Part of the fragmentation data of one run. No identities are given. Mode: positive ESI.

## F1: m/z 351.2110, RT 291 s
Large (above 40% of base peak):
297.0958 221.0560 349.1976 145.0760 107.0698 171.0724 191.0182 335.1682 349.1612 269.0340 323.1742 334.2802 188.0308 273.1036 210.0584 315.2219 245.1412 277.2219 201.1085 167.0714 305.1736 341.1591

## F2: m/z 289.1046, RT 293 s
Large (above 40% of base peak):
253.2128 125.0888 111.0855 165.1170 97.0962 247.0872 271.2284 179.1185 245.1379 283.0874 252.1903 259.1220
Medium (10-40%):
279.1487 113.9997 121.0742

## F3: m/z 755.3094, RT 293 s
Large (above 40% of base peak):
755.3057
Medium (10-40%):
695.2833 635.2669 253.1538 575.2366
Small (below 10%):
696.2794 395.1777 636.2526 515.2349 195.1151 314.1803 636.2853 365.1359 374.2017 635.2188 373.1970 235.1452 455.1983 753.3966 249.0771 196.1196 309.1786

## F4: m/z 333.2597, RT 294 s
Large (above 40% of base peak):
149.0551 150.0616
Medium (10-40%):
105.0336 280.2442 149.0283 279.2203 299.1230 133.0847 203.1771 275.0831 321.0569 125.1348 217.1115 179.1312 235.1487 111.0465 317.1234 123.0810 243.0573 298.2058 127.1152 241.0855

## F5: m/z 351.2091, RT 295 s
Large (above 40% of base peak):
351.2062
Medium (10-40%):
349.1985 349.2485 263.0838 335.2302 235.1115 257.0780 237.1122 181.0676 164.0777 211.0991 334.1943 319.1177 341.9883
Small (below 10%):
219.0960 232.1390 318.2470 199.1663 95.0555

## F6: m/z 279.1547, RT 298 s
Large (above 40% of base peak):
279.1556
Medium (10-40%):
261.2270
Small (below 10%):
105.0350 273.1289 82.0822 218.1023 201.1259 233.0995 173.1157 206.1155 191.1439 239.1505 243.1772 233.1387 263.2061 262.1783 175.0606 121.1034 249.0686 237.1629

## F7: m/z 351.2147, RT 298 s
Large (above 40% of base peak):
351.2111
Medium (10-40%):
349.1994 151.0902 185.1238
Small (below 10%):
139.0775 220.0948 121.0279 233.0683 312.0647 332.1819 218.9728 150.0563 239.1318 347.3525 160.1150 349.2281 165.0821 334.2201 297.2368 271.0959 349.1682 122.0637

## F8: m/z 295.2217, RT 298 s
Large (above 40% of base peak):
277.2191
Medium (10-40%):
85.0622 279.2250 261.2155 179.1487 278.2078 165.1319 293.2170 83.0860 190.1172 279.1942 259.2046 179.1096 293.1955 121.0993 195.1160 215.0147 249.2247 141.1294 107.0899 169.1190 149.1195

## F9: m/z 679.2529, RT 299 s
Large (above 40% of base peak):
365.1338 337.1039
Medium (10-40%):
366.1410
Small (below 10%):
338.1080 367.1333 335.2175 369.2074 337.1972 364.9969

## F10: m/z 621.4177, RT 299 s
Large (above 40% of base peak):
307.0924 621.4175
Medium (10-40%):
337.1065 308.0952
Small (below 10%):
365.1379 338.1198 619.3478 309.0899 619.3902 335.2160 303.1166 305.1480 183.0729 337.0424 253.1116 307.1932 259.1685 155.0750 480.3530 261.1414 304.1004 261.1650

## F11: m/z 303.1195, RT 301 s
Large (above 40% of base peak):
303.1194
Medium (10-40%):
301.1007 242.1219
Small (below 10%):
102.0641 95.0868 225.1494 143.1156 175.1167 195.1085 149.0618 237.1863 261.1040 273.1716 200.9666 203.0583 242.2210 257.1586

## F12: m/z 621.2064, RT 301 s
Large (above 40% of base peak):
307.0869 337.1039
Medium (10-40%):
308.0928 261.1161 309.1714 619.3008 305.1258 303.1137 307.1804 619.3467 307.0452 173.0993 163.0466 337.2153 338.1046 619.3821 171.0968 433.1744 218.1222 420.7748 219.1452 438.1947

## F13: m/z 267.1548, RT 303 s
Large (above 40% of base peak):
267.1551
Medium (10-40%):
95.0727
Small (below 10%):
249.1548 237.1760 175.0744 143.0752 95.0542 132.0847 239.1332

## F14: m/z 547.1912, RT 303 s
Large (above 40% of base peak):
337.0995
Medium (10-40%):
338.1146 233.0635 339.1112
Small (below 10%):
337.0384 545.3078 366.1455 387.2396 335.2138 313.2088 217.1384 528.3397 208.0502 288.1169 336.9847 261.1096 363.2127 320.0667 337.2314 337.2036 493.1432 359.2005

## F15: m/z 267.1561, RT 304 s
Large (above 40% of base peak):
267.1562
Small (below 10%):
151.0658 249.1553 180.1044 107.0567 125.0927 160.0931 135.1169 189.1187 160.9946 251.2012 207.0966 265.1769 251.1144 233.1335 87.0394 207.1712 99.0381

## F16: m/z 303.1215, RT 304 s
Large (above 40% of base peak):
303.1196
Medium (10-40%):
301.1270 213.0901 267.0652 293.1866
Small (below 10%):
193.1845 229.1247 245.0780 103.1244 163.1405 201.0984

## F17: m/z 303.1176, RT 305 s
Large (above 40% of base peak):
303.1206
Medium (10-40%):
239.0071
Small (below 10%):
163.0699 207.1197 265.1726 285.0938 301.1411 256.1830 125.0875

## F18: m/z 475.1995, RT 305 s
Large (above 40% of base peak):
149.0576 117.0907 193.0846 475.2031 163.0774
Medium (10-40%):
149.0217 105.0377 295.1026 356.1664 285.0688 361.1994 415.1975 161.0368 278.2201 341.0964 261.1169 228.1612 159.0626 189.1080 457.0763 193.0319 313.1224

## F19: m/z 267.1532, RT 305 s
Large (above 40% of base peak):
267.1541
Medium (10-40%):
231.1441 194.1938 167.0302 209.1555 265.1425 233.1939 209.1917
Small (below 10%):
238.9182 207.1459 245.0714 165.1336 250.2294

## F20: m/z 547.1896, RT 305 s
Large (above 40% of base peak):
337.0978
Medium (10-40%):
233.0778 338.1065 545.3582 335.2136 545.3018
Small (below 10%):
261.1108 307.1160 335.1748 209.0502 159.1132 297.1520 339.0992 167.1071 201.1584 245.1439 217.0459 236.0983 545.1232 195.0945 153.0941 220.0466

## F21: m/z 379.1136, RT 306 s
Large (above 40% of base peak):
361.2045 223.1674 345.2121 256.0970 377.2197 109.1002 169.1075 110.9753 376.9420 207.9039 233.0775 183.1137 307.1003 191.1002 257.1907 295.1938 99.1036 377.1603
Medium (10-40%):
359.2364 193.0826 305.1911 354.1092

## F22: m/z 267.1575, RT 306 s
Large (above 40% of base peak):
267.1568
Medium (10-40%):
107.0524
Small (below 10%):
221.1951 205.1969 207.2145 209.1499 251.2503 121.0719 175.9340 249.1236 199.0713 249.1978 197.0150 265.1786 191.1055 262.0084

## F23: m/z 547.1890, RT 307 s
Large (above 40% of base peak):
337.1018
Medium (10-40%):
233.0793
Small (below 10%):
338.1042 337.0339 545.3331 545.2802 340.1071 337.2127 339.1134 234.0779 411.1986 513.2112 336.2136 139.1673 278.2119 265.1439 303.1232 338.2396 125.0918 190.9538 266.1448 310.1729

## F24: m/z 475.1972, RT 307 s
Large (above 40% of base peak):
475.2024 163.0774 149.0199 163.0285
Medium (10-40%):
265.1454 164.0710 233.0729 473.2805 455.2599 233.0460 261.1111 355.1562 159.1143 257.0984 149.0572 239.1224 415.1694 160.0486 457.3294 207.0585 366.9620 300.0974

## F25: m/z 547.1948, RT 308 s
Large (above 40% of base peak):
337.1026
Medium (10-40%):
338.1023 233.0789
Small (below 10%):
545.3391 545.2838 337.0306 335.1908 249.0649 261.1019 262.1085 273.1517 275.1242 545.2305 545.3765 219.1517 283.1966 133.0868 544.3000 123.0727 187.1255 176.1160 510.3190

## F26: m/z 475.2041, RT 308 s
Large (above 40% of base peak):
163.0764
Medium (10-40%):
473.2597 475.2083 237.0692 149.0263 141.0812 117.0939 267.0691 163.0248 456.2425 459.2599 223.0971 273.2536 164.0798 473.3584 193.0822 233.0787 243.0206 267.1482 373.2189 233.1525 297.1445

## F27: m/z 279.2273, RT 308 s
Large (above 40% of base peak):
279.2310
Medium (10-40%):
137.1306 149.0151 233.2158 181.1205 277.2119 153.0891 124.0820 274.7305 93.0723 243.1956 263.2341 196.1292 261.1951 207.1742 151.1063 131.0767

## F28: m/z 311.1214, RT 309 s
Large (above 40% of base peak):
293.2086 309.2135 292.2079 283.0309 155.0669 175.1005
Medium (10-40%):
142.9408 149.0329 95.0820 117.0721 277.1874 113.0996 295.1735 295.2083 245.1107 179.1086 292.1828 197.1069 209.1253 165.0878 207.0540 275.1610

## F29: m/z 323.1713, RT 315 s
Large (above 40% of base peak):
176.0770 321.2079 321.1124 177.0844 259.1695 243.0999
Medium (10-40%):
107.0469 281.1202 171.0854 175.0798 179.0867 186.0685 217.1060 254.1151 163.0415 278.2362 129.0625 161.0544 225.0894 176.0477 151.0740 165.0865

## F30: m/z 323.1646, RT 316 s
Large (above 40% of base peak):
321.1125 176.0869
Medium (10-40%):
321.2055 321.2147 321.1910 243.0975 133.0630 282.1077 202.1088 185.1591 198.0989 238.1109 171.0986 173.1005 215.0751 177.0873 277.1038 201.0176 139.0397 203.1142 107.0522 178.0986

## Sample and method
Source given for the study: environmental samples
Instrument: maXis
Setting: temperate forest facility
Method: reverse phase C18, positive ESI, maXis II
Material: soil swab near human cadaver
Treatment: cadaver decomposition
Dataset: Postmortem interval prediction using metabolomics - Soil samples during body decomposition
